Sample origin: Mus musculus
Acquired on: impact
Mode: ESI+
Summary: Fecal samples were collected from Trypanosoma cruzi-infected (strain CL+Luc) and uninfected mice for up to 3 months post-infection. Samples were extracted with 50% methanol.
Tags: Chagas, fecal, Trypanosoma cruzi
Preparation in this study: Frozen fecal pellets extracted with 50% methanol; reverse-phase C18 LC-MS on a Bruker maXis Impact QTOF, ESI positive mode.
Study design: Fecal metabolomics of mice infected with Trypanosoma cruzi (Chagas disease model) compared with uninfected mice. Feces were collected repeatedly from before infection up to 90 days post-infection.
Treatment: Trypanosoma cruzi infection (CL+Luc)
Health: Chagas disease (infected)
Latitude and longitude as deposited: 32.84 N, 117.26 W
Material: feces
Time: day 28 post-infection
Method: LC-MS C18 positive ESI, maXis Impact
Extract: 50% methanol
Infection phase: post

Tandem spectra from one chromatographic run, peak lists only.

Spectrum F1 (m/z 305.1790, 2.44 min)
72.0876:5 82.0717:9 84.0871:6 85.0340:6 86.1020:9 100.0807:100 101.0817:5 110.0751:7 125.0649:6 132.1064:12 137.1121:14 145.1011:7 146.0856:30 169.1377:5 215.1456:4 259.1693:8 264.2103:10 266.1898:5

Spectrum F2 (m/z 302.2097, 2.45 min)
72.0866:6 82.0702:10 84.0862:17 85.0335:15 86.1011:36 100.0807:100 101.0782:8 102.0962:33 110.0708:9 123.1214:16 125.0639:13 132.1072:24 143.0737:6 145.1013:24 146.0857:24 185.1692:9 215.1414:6 259.1677:7

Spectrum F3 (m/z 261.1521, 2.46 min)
84.0493:19 84.0854:12 86.1012:29 110.0767:8 120.0862:7 132.0849:19 142.0710:27 143.0726:5 144.0864:12 145.0817:12 146.0640:10 159.0963:13 170.0641:100 171.0685:13 188.0728:46

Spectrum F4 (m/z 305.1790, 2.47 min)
82.0715:7 84.0864:7 85.0344:5 86.1010:10 100.0809:100 101.0828:6 110.0752:7 125.0643:7 128.0770:4 132.1072:9 137.1123:11 145.1022:5 146.0855:36 156.0768:5 221.1675:5 259.1678:10 264.2107:9 266.1886:6

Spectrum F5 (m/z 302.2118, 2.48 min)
72.0863:8 74.0652:6 82.0724:9 84.0510:5 84.0858:8 85.0348:9 86.1019:27 100.0806:100 102.0959:6 110.0734:6 125.0651:11 127.0924:5 129.1069:5 132.1057:12 145.1004:8 146.0858:21 158.1242:4 259.1706:6

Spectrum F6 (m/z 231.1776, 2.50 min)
69.0759:2 70.0713:51 71.0760:4 72.0869:92 73.0890:6 84.0878:6 86.1018:82 87.1059:5 93.0779:2 116.0238:3 116.0754:100 117.0774:2 120.0851:7 132.1058:9 136.0816:3 146.0637:2 185.0862:2 185.1707:3

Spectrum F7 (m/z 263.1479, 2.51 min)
70.0725:16 84.0499:11 84.0867:13 86.1009:22 115.0569:9 118.0697:9 120.0847:9 130.0711:11 132.0858:34 137.0647:44 142.0700:38 143.0749:9 144.0853:31 146.0647:8 159.0968:44 170.0641:100 171.0663:9 188.0732:24

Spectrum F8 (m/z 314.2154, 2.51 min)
70.0705:7 84.0864:27 93.0499:7 110.0765:100 116.0731:7 129.1081:10 136.0778:9 156.0805:40 167.0884:6 197.1292:10 201.0481:7 207.0988:7 209.0245:6 218.1528:5 251.1381:5 253.1116:6 268.2060:59 269.2066:6

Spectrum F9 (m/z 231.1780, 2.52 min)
70.0714:40 72.0868:84 73.0908:3 84.0872:3 86.1018:65 87.1048:3 91.0598:4 103.0611:2 116.0752:100 117.0786:8 120.0855:8 130.0660:3 130.0891:2 132.1064:5 136.0808:4 185.0753:3

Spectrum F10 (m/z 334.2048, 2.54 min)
72.0840:10 74.0659:15 86.1017:37 102.0597:47 110.0768:16 112.0813:10 113.0762:13 130.0912:100 132.1062:48 155.0842:20 157.1006:14 162.0603:11 173.0975:23 175.1120:34 187.1477:10 197.1309:10 232.1128:17 233.1535:17

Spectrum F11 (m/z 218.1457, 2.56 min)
84.0870:9 107.0568:6 109.1071:5 110.0752:7 117.0758:5 118.0704:4 119.0860:4 130.0677:6 136.1193:5 137.1027:4 143.0777:11 144.0850:100 145.0873:14 154.1278:24 155.0649:9 172.1368:5 212.0301:3

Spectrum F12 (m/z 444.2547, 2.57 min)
70.0716:19 84.0853:9 86.1027:8 116.0750:9 133.0637:20 147.0816:7 156.0828:11 169.1382:7 173.0976:10 187.1144:8 187.1472:35 201.1273:9 211.1122:7 213.0914:15 230.1165:100 245.1183:8 281.1534:7 323.0919:9

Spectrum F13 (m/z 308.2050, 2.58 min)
86.1020:6 100.0815:5 110.0764:5 137.1117:100 138.1147:7 150.1203:4 205.1735:6 220.1845:12 221.1687:41 222.1713:5 222.2001:6 246.2024:4 262.1957:13 264.2106:63 265.2114:7 266.1895:37 267.1931:5 290.1900:5

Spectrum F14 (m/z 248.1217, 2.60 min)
84.0873:4 146.0657:4 151.0488:6 156.0852:15 182.0666:19 184.0782:5 189.1055:7 202.0763:48 203.0829:10 214.0752:14 215.0836:68 216.0894:13 217.0996:45 218.1052:16 228.0724:6 230.1068:80 231.1110:8 248.1177:100

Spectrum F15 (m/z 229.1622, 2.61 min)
70.0712:35 72.0864:21 84.0873:3 86.1019:43 87.1036:2 107.0542:3 110.0749:2 113.1130:2 116.0753:100 117.0777:4 121.0698:3 123.0486:14 149.0646:16 150.0663:2 163.0805:5

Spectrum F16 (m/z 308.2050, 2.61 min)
84.0861:3 86.1021:5 130.0927:3 137.1118:100 138.1156:10 150.1199:4 205.1741:6 220.1838:10 221.1682:44 222.1693:4 222.1986:8 246.2012:4 262.1945:15 264.2104:67 265.2137:11 266.1898:38 267.1909:4 290.1887:4

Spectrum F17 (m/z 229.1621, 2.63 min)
69.0784:2 70.0714:36 71.0772:3 72.0871:10 84.0860:3 86.1016:52 107.0553:2 110.0770:6 116.0441:3 116.0754:100 117.0782:4 123.0488:8 149.0647:5 158.1227:3 163.0775:4 182.0823:2 183.0934:2 210.0792:6

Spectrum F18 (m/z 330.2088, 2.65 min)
84.0861:9 86.1024:44 95.0658:12 110.0760:100 115.0924:13 116.0763:9 123.0507:12 130.0901:9 132.1064:15 143.1251:13 152.0730:13 156.0804:21 173.0948:12 217.1223:52 253.0979:15 282.1843:94 283.1895:18 328.1885:61

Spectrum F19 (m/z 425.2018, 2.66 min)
70.0718:5 86.1008:7 110.0764:6 120.0858:8 136.0806:14 152.0741:5 178.0911:9 196.1001:24 214.1111:40 215.1162:5 232.1212:21 263.1441:11 292.1201:5 345.1463:5 371.1635:6 389.1731:100 390.1765:27 407.1823:10

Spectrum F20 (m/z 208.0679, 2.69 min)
116.0542:13 134.0647:17 144.0489:25 145.0524:2 148.0437:4 162.0592:100 163.0625:7

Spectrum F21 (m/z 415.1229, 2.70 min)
162.0593:100 163.0623:10 208.0642:93 209.0674:11

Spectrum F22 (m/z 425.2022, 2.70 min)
70.0714:6 136.0804:13 144.0851:99 145.0869:11 162.0591:21 166.0893:6 196.1003:24 208.0645:18 214.1106:57 215.1157:7 217.1005:45 218.1052:6 232.1215:20 263.1418:13 345.1469:8 389.1725:100 390.1754:27 407.1832:11

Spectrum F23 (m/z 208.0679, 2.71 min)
116.0542:14 134.0646:18 144.0489:27 148.0436:5 162.0594:100 163.0627:7

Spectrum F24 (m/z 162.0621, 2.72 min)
79.0605:3 89.0441:39 90.0451:3 91.0599:3 105.0507:4 106.0695:6 107.0539:10 116.0543:100 117.0386:2 117.0597:11 133.0567:9 134.0645:34 135.0670:2 144.0492:64 145.0541:7 162.0594:49

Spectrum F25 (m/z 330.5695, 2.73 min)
84.0864:7 162.0592:100 163.0624:10 202.0211:6 208.0641:14 210.0463:6 220.0320:9 228.0566:6 238.0420:13 246.0110:6 254.0367:6 256.0527:16 264.0212:18 268.1930:8 282.0312:41 282.1839:5 283.0341:6 300.0407:8

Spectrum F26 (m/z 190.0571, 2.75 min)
89.0431:10 92.0555:11 106.0701:5 107.0534:8 115.0590:3 116.0537:62 117.0596:5 133.0545:3 134.0645:40 135.0666:3 142.0685:5 144.0494:72 145.0518:5 148.0433:19 161.0498:2 162.0590:100 163.0618:6 170.0645:2

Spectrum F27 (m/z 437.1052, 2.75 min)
162.0592:34 163.0626:4 208.0641:13 230.0460:100 231.0492:12 246.0105:3 256.0520:2 264.0211:8 282.0316:19 283.0345:4 300.0413:4

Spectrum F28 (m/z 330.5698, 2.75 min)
84.0868:11 130.0905:9 162.0594:100 163.0625:10 202.0224:7 208.0640:16 210.0474:6 220.0326:9 228.0576:5 236.0270:6 238.0418:13 246.0102:6 254.0368:8 256.0525:13 264.0209:19 268.1943:13 282.0317:41 300.0427:8

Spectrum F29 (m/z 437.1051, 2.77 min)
162.0594:29 163.0629:3 208.0649:15 209.0672:2 230.0461:100 231.0492:12 246.0105:3 256.0536:2 264.0215:7 282.0317:17 283.0349:2 300.0426:3

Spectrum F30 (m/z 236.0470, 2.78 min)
86.1007:3 89.0437:4 116.0544:6 122.0636:3 134.0640:13 144.0485:15 146.0653:5 148.0452:4 162.0599:100 163.0626:9 164.0750:4 174.0274:4 202.0216:5 208.0069:5 210.0478:11 218.0163:6 220.0315:9 228.0575:3

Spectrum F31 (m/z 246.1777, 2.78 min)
85.0340:51 116.0534:5 134.0643:9 144.0480:10 144.1067:7 162.0593:100 163.0624:9 164.0741:6 187.1006:6 192.0383:6 202.0222:8 208.0651:8 210.0480:14 218.0151:5 220.0317:11 228.0584:10 236.0265:10 238.0419:21

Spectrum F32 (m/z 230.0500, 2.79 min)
84.0868:7 116.0539:7 118.0712:12 130.0699:16 143.0771:59 144.0501:8 144.0830:11 146.0673:14 154.0731:9 156.0860:10 157.0897:19 158.1012:100 159.1036:7 162.0601:44 163.0632:10 167.0768:9 168.0858:28 183.0942:13

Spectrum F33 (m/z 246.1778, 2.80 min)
85.0338:51 116.0542:5 134.0640:6 144.0488:13 144.1050:4 162.0594:100 163.0622:13 174.0263:5 187.0998:6 192.0373:7 202.0219:10 208.0299:4 210.0481:18 218.0163:4 220.0315:15 228.0579:12 236.0271:6 238.0419:21

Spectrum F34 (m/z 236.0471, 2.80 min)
110.0742:5 116.0542:13 134.0648:16 135.0670:5 144.0493:12 146.0648:4 148.0422:8 162.0599:100 163.0634:8 192.0345:6 202.0216:5 208.0110:5 208.0643:4 210.0469:10 217.9882:5 218.0164:5 220.0324:15 228.0568:9

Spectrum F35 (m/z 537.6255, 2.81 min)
162.0591:100 163.0631:11 190.0538:32 191.0575:3 208.0643:78 209.0676:10 236.0428:7 246.0118:8 256.0513:3 264.0206:21 282.0316:55 283.0349:7 300.0420:8 328.0358:5 453.0624:68 454.0665:16 471.0725:26 472.0779:6

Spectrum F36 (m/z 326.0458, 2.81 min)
118.0910:13 120.0841:13 162.0591:43 213.1259:14 232.0331:29 233.0404:97 234.0446:19 246.0468:75 260.0277:40 261.0338:70 262.0385:20 264.0053:27 265.0110:25 279.0293:19 279.9984:100 281.0027:16 295.0210:40 308.0308:64

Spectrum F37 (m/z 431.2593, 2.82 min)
70.0714:14 86.1017:11 110.0767:6 142.1262:6 162.0591:100 163.0428:21 187.1482:48 190.0542:10 208.0643:27 217.1219:93 218.1259:9 225.0773:9 229.1586:6 246.0112:7 256.0516:6 264.0214:23 282.0325:53 300.0414:9

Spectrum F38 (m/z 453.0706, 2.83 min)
84.0852:12 86.1021:53 110.0756:34 120.0859:18 129.1060:11 156.0815:15 162.0591:64 208.0653:26 220.0312:14 231.1129:19 245.1905:70 246.0119:23 246.1920:12 256.0506:12 264.0224:46 282.0327:100 300.0440:19 334.1531:11

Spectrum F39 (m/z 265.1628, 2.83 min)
70.0714:8 84.0874:9 86.1018:7 93.0740:5 103.0585:8 110.0758:20 120.0497:5 120.0854:100 121.0876:14 156.0850:6 162.0587:21 174.0690:5 210.0485:10 220.0303:5 224.0537:7 238.0455:11 256.0529:5 265.1661:5

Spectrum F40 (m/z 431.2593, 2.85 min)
70.0711:14 86.1024:8 101.0759:5 110.0761:3 116.0759:3 142.1253:6 143.1252:4 162.0602:11 163.0434:8 187.1481:51 188.1501:4 199.1098:4 208.0644:6 217.1219:100 218.1255:11 225.0753:3 229.1589:7 282.0323:5

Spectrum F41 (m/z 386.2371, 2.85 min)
83.0667:5 95.0670:8 110.0760:100 111.0781:7 112.0908:7 136.0795:5 156.0812:58 157.0861:5 162.0591:7 171.1536:4 208.0654:4 322.2157:4 325.2123:4 338.2110:5 340.2254:84 341.2281:17 342.2381:12 384.2153:8

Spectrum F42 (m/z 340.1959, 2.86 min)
86.1029:4 94.0702:4 110.0754:7 119.0650:6 120.0834:6 121.0808:29 129.1072:3 132.1070:4 133.0802:4 136.0795:3 147.0600:100 147.0954:4 148.0622:7 162.0600:9 163.0933:9 181.1027:3 278.1522:4 322.1801:18

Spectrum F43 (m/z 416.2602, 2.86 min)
86.1020:3 110.0766:3 116.0766:3 129.1067:5 136.0802:2 156.0839:3 162.0593:100 163.0619:12 190.0540:12 191.0556:2 201.1279:5 208.0644:49 209.0683:5 229.1581:4 414.2277:2

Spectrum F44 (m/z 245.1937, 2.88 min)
69.0759:7 70.0723:8 81.0765:12 84.0871:10 85.0347:42 86.1015:100 102.0961:34 110.0768:7 123.1193:6 130.0682:7 144.1050:9 155.1222:8 162.0595:40 163.0611:6 174.0226:5 202.0209:8 210.0482:8 238.0419:9

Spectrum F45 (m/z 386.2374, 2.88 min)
84.0859:7 86.1012:9 95.0644:9 110.0765:100 129.1063:8 136.0814:10 156.0810:56 162.0607:15 173.1325:7 187.1476:8 208.0637:7 229.1365:7 295.1128:7 338.2125:15 340.2233:56 341.2244:9 342.2334:8 384.2126:19

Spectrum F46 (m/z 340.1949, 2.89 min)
84.0861:9 86.1013:7 110.0754:15 119.0662:9 121.0809:33 136.0796:8 146.0642:11 147.0596:100 147.0962:9 148.0627:11 156.0820:10 162.0583:20 163.0897:10 234.1200:8 235.1278:10 322.1779:21 338.2093:9 340.1899:9

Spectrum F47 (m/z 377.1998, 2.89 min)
74.0665:13 84.0496:11 86.1023:14 99.0482:10 117.0587:35 120.0846:11 130.0542:43 136.0799:12 154.0901:10 170.0850:11 182.0853:11 188.0962:10 190.1119:11 200.0954:19 216.0920:14 218.1053:100 234.1268:17 279.1342:10

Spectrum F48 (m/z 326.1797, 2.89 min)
86.1027:2 99.0860:3 110.0760:12 111.0794:2 129.1077:2 136.0827:4 162.0588:3 178.0918:2 209.0966:3 233.1300:3 236.1803:2 246.0476:3 253.1569:6 262.1581:6 265.1587:6 280.1689:100 281.1703:13 282.1807:3

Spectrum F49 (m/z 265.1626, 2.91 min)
72.0872:25 103.0592:9 110.0764:5 116.0752:13 117.0389:6 120.0854:100 121.0888:9 133.0801:3 145.0334:25 146.0392:3 148.0430:4 149.0655:7 166.0899:11 177.0603:28 203.0501:5 219.0814:3 221.0591:14 247.0749:12

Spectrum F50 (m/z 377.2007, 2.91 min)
84.0500:18 86.1028:21 99.0494:14 110.0757:13 117.0590:40 120.0858:15 130.0550:41 136.0807:16 170.0877:13 171.1531:13 188.0945:15 200.0947:24 202.1106:13 216.0920:20 218.1066:100 234.1259:25 279.1381:20 286.0952:17

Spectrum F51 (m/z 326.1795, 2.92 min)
70.0708:3 84.0861:4 86.1016:5 107.0529:5 110.0761:20 116.0756:4 130.0935:4 136.0798:8 156.0811:4 162.0570:5 178.0912:5 209.0929:5 233.1324:5 253.1586:7 262.1573:11 265.1583:4 280.1684:100 281.1711:15

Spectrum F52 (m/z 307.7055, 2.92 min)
72.0873:38 84.0868:34 86.1015:55 107.0577:40 110.0752:97 120.0850:51 129.1071:38 137.1125:36 147.1188:33 162.0625:34 175.1227:37 205.1727:35 220.1834:43 221.1676:71 264.2093:100 266.1886:43 301.1905:32 305.1610:39

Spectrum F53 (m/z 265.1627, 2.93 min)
70.0719:3 72.0868:30 103.0592:10 110.0752:3 116.0754:17 120.0855:100 121.0889:10 133.0808:2 145.0335:4 148.0445:2 166.0909:9 177.0679:9 203.0491:6 219.0798:3 221.0588:14 247.0753:9

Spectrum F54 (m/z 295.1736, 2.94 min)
70.0711:3 84.0863:8 86.1020:6 91.0592:14 107.0540:3 110.0766:4 119.0536:19 120.0501:8 120.0844:2 129.1066:6 136.0802:100 137.0833:7 162.0516:2 174.0597:3 176.0595:3 183.1168:2 206.1209:3 207.1251:2

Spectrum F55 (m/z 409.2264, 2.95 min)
86.1024:43 99.0491:21 117.0590:35 129.1074:19 130.0901:24 132.1061:22 136.0798:39 146.0857:28 182.0845:22 183.1185:18 200.1418:22 215.1426:28 232.1233:25 233.1543:41 237.0897:18 250.1301:100 262.0750:21 409.2205:39

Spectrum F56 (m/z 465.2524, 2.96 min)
70.0717:56 100.0808:57 104.0574:41 129.1060:28 130.0903:61 147.1172:34 169.1024:27 169.1380:100 171.1537:36 197.1324:41 199.1114:26 201.1110:22 201.1633:23 204.1376:49 227.1072:50 237.1022:22 305.1845:82 328.1581:28

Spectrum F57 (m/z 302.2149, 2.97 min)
84.0868:25 86.1017:100 98.1020:22 106.0706:17 110.0760:36 129.1057:11 130.0930:20 136.0806:26 143.1217:10 144.1065:14 147.1174:13 156.0812:29 157.1372:57 159.0952:10 162.0613:15 195.0964:53 225.1033:12 285.1267:22

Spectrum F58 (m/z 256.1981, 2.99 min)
84.0864:2 91.0601:2 94.0702:2 96.0850:3 107.0900:2 108.0850:2 110.1015:2 112.1171:2 122.1029:3 124.1172:2 192.1810:2 218.1560:2 220.1733:38 221.1736:5 225.0584:5 238.1836:64 239.1879:9 256.1947:100

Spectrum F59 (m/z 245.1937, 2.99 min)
70.0719:6 84.0852:12 86.1029:100 91.0601:5 95.0918:4 107.0837:4 109.0709:4 110.0760:8 119.0902:6 120.0853:8 127.0825:6 146.0635:11 160.0683:4 169.1274:6 178.1425:7 183.1263:5 187.1049:5 229.1496:5

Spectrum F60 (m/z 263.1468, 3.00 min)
70.0713:10 84.0867:2 91.0612:3 93.0763:2 103.0593:13 104.0628:3 105.0764:2 107.0903:2 110.0771:7 116.0755:24 120.0855:100 121.0892:8 144.0858:2 146.0642:3 161.1380:3 177.0571:2 184.1376:5 263.1492:2
